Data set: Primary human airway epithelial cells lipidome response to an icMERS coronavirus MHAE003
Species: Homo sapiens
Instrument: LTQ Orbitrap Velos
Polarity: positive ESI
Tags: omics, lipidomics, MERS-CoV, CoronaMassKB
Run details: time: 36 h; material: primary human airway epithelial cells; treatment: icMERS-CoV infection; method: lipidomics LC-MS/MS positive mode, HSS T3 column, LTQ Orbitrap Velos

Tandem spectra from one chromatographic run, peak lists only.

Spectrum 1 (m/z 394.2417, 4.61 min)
99.0920 7
101.0734 6
113.1040 8
123.1444 6
141.1623 4
191.2182 6
209.1370 22
282.3230 4
295.3471 4
301.3584 4
313.3303 7
331.2778 7
334.3846 5
336.3774 4
349.3801 5
359.3612 11
362.4150 8
376.4126 42
377.3571 100

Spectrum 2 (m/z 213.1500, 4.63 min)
113.1515 4
138.1331 11
141.0062 4
153.1776 48
155.1723 10
168.1407 7
171.1702 4
177.1912 10
181.1949 4
183.1846 8
195.1746 100
196.0669 9

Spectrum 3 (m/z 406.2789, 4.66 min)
97.1341 4
99.0796 5
115.1367 4
123.0771 13
125.0785 5
137.1007 7
141.1552 5
153.1311 3
155.1445 10
157.1651 9
167.1006 16
169.1344 6
171.0146 8
183.1227 5
185.1073 8
207.2621 6
211.2573 4
225.1671 13
227.2459 6
247.2409 6
251.3041 9
285.3416 4
291.2830 13
293.2766 5
304.2405 22
309.2546 63
325.2151 78
325.8468 4
332.2966 4
343.2268 100
344.1635 4
361.3515 8
371.2784 5
387.4665 4
388.3606 34
389.2892 16

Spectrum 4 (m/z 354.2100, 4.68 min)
102.8907 28
103.0754 100
105.9210 24
140.1434 53
190.8010 26
193.0559 27
217.1383 23
229.2396 26
261.2043 23
264.1985 35
293.8330 27
335.1006 26

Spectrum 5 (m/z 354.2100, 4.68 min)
100.1184 7
101.0356 5
123.0854 7
138.1626 12
141.1800 5
154.1100 5
200.2479 5
211.2567 5
213.0609 7
221.2285 11
222.2123 9
223.1760 5
233.2739 6
236.1834 10
252.2446 9
280.3259 14
281.9117 6
283.2661 7
285.3019 13
289.2777 15
290.2556 8
291.1978 28
294.3693 14
295.3602 6
296.2449 6
304.1858 4
307.3469 11
308.3577 10
309.2855 23
310.2597 9
319.1764 34
322.3380 15
326.3969 6
335.6927 6
336.3790 100
337.3536 23

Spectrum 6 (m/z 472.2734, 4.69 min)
138.1606 7
140.8778 5
165.1778 6
209.2241 6
227.2175 5
237.2177 5
267.2384 9
285.7074 6
325.3750 14
326.3934 6
339.3715 9
340.3785 11
343.4082 5
345.4116 12
351.1664 5
369.4312 6
385.4305 17
387.4649 11
398.2366 19
399.3873 11
403.3456 100
409.4255 12
411.3771 7
412.4510 18
414.3149 6
415.5027 5
418.1765 6
426.5048 7
427.4680 10
437.4019 24
438.4667 5
441.4605 9
453.4931 15
454.4137 88
455.3382 18
464.1092 9

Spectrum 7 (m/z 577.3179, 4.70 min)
181.1598 15
195.1858 24
197.2488 9
209.2568 5
253.2325 40
255.2584 23
295.3648 10
297.2966 15
309.3065 7
311.3422 51
313.3188 36
325.3234 21
327.3967 7
353.3416 6
355.3609 7
369.4419 21
371.3620 50
385.3617 49
387.4103 6
403.3387 6
429.5097 17
443.5418 13
445.4285 63
485.4803 9
487.5462 5
489.4369 5
502.5801 7
503.4449 100
516.6161 5
517.5640 28
519.5115 8
543.5683 5
545.5826 13
547.5175 5
559.5688 12
560.6271 5

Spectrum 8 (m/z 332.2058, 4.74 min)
109.0019 4
167.1343 4
204.2350 3
225.2686 4
251.3060 13
269.2380 100
270.0545 6
287.0995 33
287.8530 5
297.2746 22
300.3646 3
314.3842 30
315.3159 75

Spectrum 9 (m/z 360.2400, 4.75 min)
97.1145 7
99.1286 4
121.1228 6
123.1176 5
125.1017 9
139.1606 9
169.0918 9
187.1655 4
239.2150 10
243.2797 5
247.2837 5
257.1770 6
261.2975 7
263.2928 4
269.2901 3
279.3038 13
297.2142 86
298.2575 4
315.2342 100
316.0576 3
325.2220 12
342.3239 16
343.2590 16

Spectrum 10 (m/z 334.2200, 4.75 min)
109.1209 16
113.1452 5
115.1065 32
121.1426 5
123.1509 35
127.1578 6
153.1844 8
155.0903 9
157.1476 10
167.1445 9
169.1699 35
171.1745 5
173.2244 6
175.1847 5
179.2024 10
181.0366 8
203.1716 6
204.2603 24
205.1432 5
215.0915 11
229.2129 7
231.2074 6
241.2879 8
243.2279 23
271.1702 96
274.2599 7
289.2905 50
298.3713 5
299.3694 58
316.3797 99
317.3278 100
318.1440 5

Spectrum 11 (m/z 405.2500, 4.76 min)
123.8978 6
183.2066 9
199.1872 5
259.2905 5
267.1746 12
273.1633 10
287.3302 4
292.3026 5
299.2416 5
324.3791 9
329.3191 12
330.3685 6
333.2696 5
342.3102 61
343.3477 12
345.3403 12
347.3837 5
348.3380 5
357.2374 4
359.3685 11
360.3119 11
361.3673 6
373.4193 14
387.3887 100
388.4287 23
389.1191 4
396.8601 4

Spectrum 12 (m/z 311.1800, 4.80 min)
93.1283 58
97.1290 50
99.0849 36
125.0291 77
141.1342 39
175.2104 42
183.0530 61
193.2394 56
209.2326 66
238.2762 43
239.2604 43
251.3053 100
264.3301 45
266.1515 56
294.3073 87
295.1282 74

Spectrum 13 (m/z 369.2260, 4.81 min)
121.0406 7
140.1768 9
156.9263 4
169.0163 3
182.2092 4
183.2061 10
193.2461 5
197.2275 7
209.1671 4
213.1508 4
221.1982 10
237.1364 34
238.1372 5
239.2399 10
251.2995 15
253.2506 11
265.2858 4
272.1841 5
277.3314 5
279.3294 4
281.2538 10
291.3109 12
293.3296 5
295.2757 52
296.3429 7
306.3497 13
309.3096 49
311.3269 40
324.3984 7
327.2427 6
333.3605 4
337.4117 23
341.3438 4
351.3058 100
352.3087 8

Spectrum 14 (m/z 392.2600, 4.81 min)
97.1277 28
99.1291 21
101.0639 21
109.1078 12
113.1517 32
115.1342 13
121.1480 13
123.1618 35
137.1636 9
139.1740 9
141.1259 23
153.1942 13
165.1692 6
169.0524 10
177.1930 7
181.1752 6
183.1412 6
195.2221 5
199.1237 5
271.3283 15
276.2952 5
279.0992 10
280.3483 8
311.2586 50
318.3051 18
329.3383 100
332.3398 6
345.3809 5
347.3203 35
357.3799 23
360.4213 7
374.4115 86
375.4008 36

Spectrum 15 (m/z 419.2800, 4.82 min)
105.1235 16
139.1430 17
149.0298 9
155.1514 8
165.0075 10
211.2313 36
213.1506 41
215.0454 8
221.1491 12
227.2891 36
237.2870 9
255.2719 79
263.2540 57
265.2588 17
269.3036 25
271.3167 51
275.2211 27
287.2935 41
304.3648 11
313.2097 29
315.3538 20
327.4066 13
329.3597 16
331.3910 8
338.3457 29
345.3893 100
356.4268 59
357.3923 7
361.4124 11
384.3724 9
385.4683 12
387.4147 51
389.4176 35
390.1690 8
401.4666 87
402.3060 29

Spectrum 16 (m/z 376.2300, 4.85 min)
95.1240 10
101.1042 6
111.1073 5
113.0844 8
115.0770 8
121.1292 5
123.0975 25
135.1375 8
137.1580 21
139.1755 8
141.0797 17
155.1758 19
159.1751 7
163.1858 7
169.2055 9
175.2220 5
177.1599 12
179.1317 7
183.2030 6
197.2502 5
213.2228 15
215.0945 15
219.2197 6
223.2702 5
255.2757 36
263.2728 5
273.1168 13
279.2526 20
295.1858 45
297.3391 5
302.3544 5
313.2157 100
331.3020 49
341.3319 47
358.3589 45
359.3886 23

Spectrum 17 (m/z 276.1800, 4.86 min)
113.9041 10
131.1597 100
137.1498 13
147.1904 81
169.2186 28
170.1805 19
171.2025 51
181.2315 11
192.8577 26
198.9550 27
216.2522 33
218.1876 40
219.7855 17
242.2333 25
244.2174 22

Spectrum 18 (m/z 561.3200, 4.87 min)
181.1210 11
195.1530 23
197.1505 9
235.1885 4
237.1458 4
239.2090 16
253.2114 58
254.0593 4
255.2263 17
293.2678 8
295.3401 6
297.2758 18
311.2640 84
313.2766 10
351.3806 5
355.3158 19
365.3917 4
369.3149 83
371.3397 11
383.3462 11
387.3382 4
413.3626 7
423.3850 15
427.3683 41
429.3973 45
441.4428 33
469.5472 6
473.3004 7
486.5288 6
487.4243 100
501.4651 20
503.4062 5
527.5538 5
529.4944 9
543.4742 12
552.7064 6

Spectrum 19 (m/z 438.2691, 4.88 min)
99.0334 9
113.1511 8
121.1322 6
123.1278 17
127.1499 6
139.1391 10
141.1855 11
149.0320 9
151.1687 6
165.1433 10
167.2012 11
169.2018 6
171.2201 5
255.2409 5
269.1727 11
301.1173 14
310.3118 8
333.0852 6
339.1059 6
341.3867 8
350.3037 12
357.3242 14
364.4356 25
375.4359 19
377.2765 7
378.2869 18
380.4371 18
383.3115 6
385.4560 5
402.4916 7
403.4090 18
406.4858 12
419.6990 12
420.4256 100
421.4108 38
424.4464 5

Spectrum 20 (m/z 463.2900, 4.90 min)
123.0713 8
139.1741 9
195.1882 16
197.1674 18
215.2190 12
253.2124 10
255.2705 22
256.1290 13
257.2906 11
269.1989 13
271.2849 18
315.3666 10
323.3210 7
324.3446 7
329.3200 16
330.2990 14
331.3821 15
333.3148 7
345.3783 12
351.3928 7
366.4040 8
369.3149 27
376.4427 9
382.3576 15
387.4441 17
388.3801 14
389.3232 47
393.3448 8
399.4464 11
400.4313 30
403.3192 11
405.4128 33
428.4264 13
431.4017 27
445.3775 100
446.3379 60

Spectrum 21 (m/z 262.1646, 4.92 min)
113.1379 13
125.1218 4
127.1646 29
153.1315 5
167.1761 3
185.2116 12
188.1498 7
199.2084 6
205.2102 3
209.2055 6
217.1815 16
227.1491 100
244.2249 71
245.2014 42

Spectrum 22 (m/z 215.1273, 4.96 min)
95.1221 3
97.0907 52
121.1516 11
123.0764 20
124.0975 4
137.1784 9
139.0067 3
140.9226 8
155.1971 14
157.0912 12
161.0876 4
173.1901 12
185.1615 3
187.1611 23
197.2222 100

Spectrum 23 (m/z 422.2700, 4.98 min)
99.1264 19
101.1307 6
111.1126 15
113.0679 30
121.1367 6
123.1170 19
127.0823 14
127.8949 4
131.1272 4
141.1759 9
145.1179 5
155.0468 3
157.1459 4
185.2065 4
233.2487 5
253.1976 3
309.3592 4
323.3881 5
325.3862 43
341.4138 7
359.3690 46
366.3484 3
377.4238 65
378.3993 5
387.2409 6
404.4174 100

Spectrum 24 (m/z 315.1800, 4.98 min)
163.0725 100
177.0881 14
207.0985 12
209.1141 8
239.1249 40

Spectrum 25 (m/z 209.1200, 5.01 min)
113.0729 10
121.0993 3
135.0806 11
149.1233 10
151.0922 13
153.1291 4
163.1310 12
167.1576 16
173.2259 5
177.0967 5
181.2281 4
191.1474 100
191.8145 5

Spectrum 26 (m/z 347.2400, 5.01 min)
98.1217 5
123.1204 7
137.1790 4
166.0759 6
169.0745 12
175.0968 3
179.8155 4
181.2056 7
183.2139 5
195.2469 5
196.8249 4
201.1019 9
211.1920 17
229.2191 5
272.3276 4
274.0834 4
275.2170 5
278.3296 4
283.2387 3
284.3200 62
289.3445 10
290.3333 12
293.1483 9
301.3539 8
302.1646 22
302.8720 10
304.3508 22
312.3349 4
314.3411 6
315.3583 32
318.8116 11
329.3356 100
330.3993 18

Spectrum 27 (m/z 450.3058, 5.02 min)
97.1310 21
109.1380 13
113.0989 15
115.1407 15
123.1014 54
125.1685 15
137.1718 19
139.1206 16
141.1545 12
153.1427 9
155.1552 18
157.1687 25
159.1830 7
165.1619 7
175.2152 7
181.1879 20
183.1972 7
195.0778 9
213.1659 12
215.2056 17
295.3625 18
319.3300 8
329.3299 36
335.4012 9
337.3485 7
353.3905 34
369.2842 76
387.3582 100
390.4071 9
392.4805 11
405.3235 38
414.6743 11
415.4839 32
418.4664 12
432.4480 88
433.3870 31

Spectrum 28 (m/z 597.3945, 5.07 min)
123.0765 8
137.0954 4
157.0920 5
179.1995 3
181.1418 13
215.1067 27
237.2870 3
239.2892 9
253.2313 5
255.2060 8
271.2694 4
273.1949 24
291.1833 6
313.2544 3
467.2163 4
469.4488 4
485.4997 12
487.4856 5
502.8396 10
503.4627 59
521.4030 100
537.4678 4
539.3823 32
565.4592 5
579.4149 8

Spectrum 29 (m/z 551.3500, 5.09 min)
123.1611 23
137.1741 13
169.1967 19
197.1808 15
211.2542 19
213.1439 15
215.2256 40
227.2420 28
245.1701 30
253.2253 19
255.2817 26
267.2541 34
269.2905 16
271.2675 33
285.2736 33
343.2681 32
345.3576 35
359.3024 25
387.4702 16
403.3470 30
419.4740 22
423.3545 20
439.5335 19
441.5054 19
457.5039 27
459.4503 17
461.4171 16
463.5596 14
475.4590 100
477.3823 80
491.4972 19
493.5305 58
495.4680 66
517.5594 28
519.5014 24
533.5421 47

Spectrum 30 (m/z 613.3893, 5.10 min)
95.0856 25
97.0648 49
99.0441 48
101.0597 30
111.0803 8
113.0601 20
115.0755 21
121.1004 9
123.0414 10
123.0804 100
131.0702 15
137.0959 20
141.0909 12
149.0450 20
157.0862 10
167.0550 9
181.1225 35
195.0983 9
215.1274 16
221.0843 16
222.0843 14
255.1187 9
285.0087 15
286.0107 15
287.0071 20
299.0611 12
300.0587 8
301.0566 10
351.1758 8
355.0696 19
356.0705 46
357.0674 48
358.0680 58
418.0369 9
420.9869 8
553.3421 17

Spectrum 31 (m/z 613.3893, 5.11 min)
157.1075 11
181.1660 20
215.1642 29
221.1775 6
237.1750 6
239.2607 9
253.2725 8
255.2460 8
273.1545 10
289.0359 12
295.1766 5
329.3482 7
355.2764 15
356.2164 33
357.1543 30
358.1891 36
441.3900 5
443.4523 6
449.4079 6
465.3731 6
467.4876 19
481.3944 13
483.5032 9
485.4621 9
501.4784 12
519.3843 52
535.6897 6
537.4312 100
539.6218 15
553.4506 25
555.4638 44
579.5869 5
580.4079 10
581.5665 26
595.5062 22
596.4312 14

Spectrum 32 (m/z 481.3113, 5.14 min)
123.1121 7
139.0683 3
155.1421 4
157.0842 21
215.1075 13
273.2488 4
297.3044 3
353.3254 7
366.0634 3
369.2810 27
371.3446 4
379.3895 4
387.2666 68
400.4184 4
405.2611 100
421.5143 5
423.4316 69
463.3664 26

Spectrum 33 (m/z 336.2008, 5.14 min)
99.0824 21
101.0787 11
111.0711 10
123.0333 14
127.1380 4
139.1779 5
181.1980 4
201.2570 5
245.0298 6
251.2831 5
262.2247 23
273.2703 10
278.2904 6
291.2332 7
300.3641 6
301.2759 14
318.3296 100
319.2674 28
321.3851 3

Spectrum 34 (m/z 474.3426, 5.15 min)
140.0994 100
155.0979 35
172.1375 6
225.2754 3
255.2655 4
267.2424 4
303.3554 4
326.3052 3
341.3708 4
383.4541 3
386.4027 5
393.1957 7
400.3885 29
401.2628 5
411.3348 11
414.4849 5
418.3918 3
429.3954 8
439.3849 8
441.5039 5
442.3889 8
456.4525 16
457.4468 14

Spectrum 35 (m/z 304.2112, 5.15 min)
93.0340 44
93.9264 38
95.0945 38
96.9956 36
97.0645 73
99.0440 100
109.1012 51
111.0797 67
113.0599 59
115.0754 57
121.1016 59
123.0803 81
142.1229 46
150.1120 59
153.0923 48
153.8259 51
159.0424 37
175.8782 43
183.9313 40
211.2212 46
220.1072 62
247.8214 46
274.2076 42

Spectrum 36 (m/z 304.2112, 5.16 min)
111.1515 14
113.0318 8
137.1626 9
138.1281 10
142.1856 9
151.0613 6
173.1980 5
183.2099 6
216.2290 6
240.7273 9
253.0193 3
258.3219 7
259.2774 100
260.0631 11
286.3491 27
287.2173 40
287.8723 7
289.2929 8

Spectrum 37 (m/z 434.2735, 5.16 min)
125.1214 8
143.0787 12
155.0976 9
169.1770 10
211.2455 8
221.2535 8
227.2638 14
229.2628 8
265.3114 14
269.2306 13
271.1015 7
281.1604 58
285.3222 10
293.3312 34
303.3315 10
305.3142 19
314.3082 8
318.3888 9
322.3739 7
323.1119 21
347.3593 17
354.3832 18
359.2713 10
361.3907 20
363.2699 7
365.4104 32
371.7232 13
372.4535 40
377.3845 57
379.4371 10
382.3742 7
390.2555 27
400.3911 20
403.3863 36
417.3459 100
418.3652 8

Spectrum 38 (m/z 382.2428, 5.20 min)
104.0866 33
140.1432 100
184.1650 28
194.0851 48
212.1980 29
237.2322 36
240.9193 32
318.7335 30
326.4024 29
344.2391 28
354.3730 57
364.2051 35

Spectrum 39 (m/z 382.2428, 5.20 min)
129.9346 4
141.1675 11
153.1908 4
153.9863 5
165.0638 4
212.2298 4
222.1954 4
251.0007 6
289.2776 6
295.3294 4
301.3081 3
305.3813 4
327.2495 4
337.3794 28
346.3171 9
347.3672 10
348.3938 6
350.3864 18
354.6613 4
364.4366 100
365.3837 39
366.7016 9
367.4300 8

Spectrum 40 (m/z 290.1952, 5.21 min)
153.1903 4
169.1749 34
170.1536 5
171.1894 100
171.9637 8
191.2234 4
209.2469 34
210.1617 5
233.1178 4
255.3018 10
272.2932 32
273.2447 39
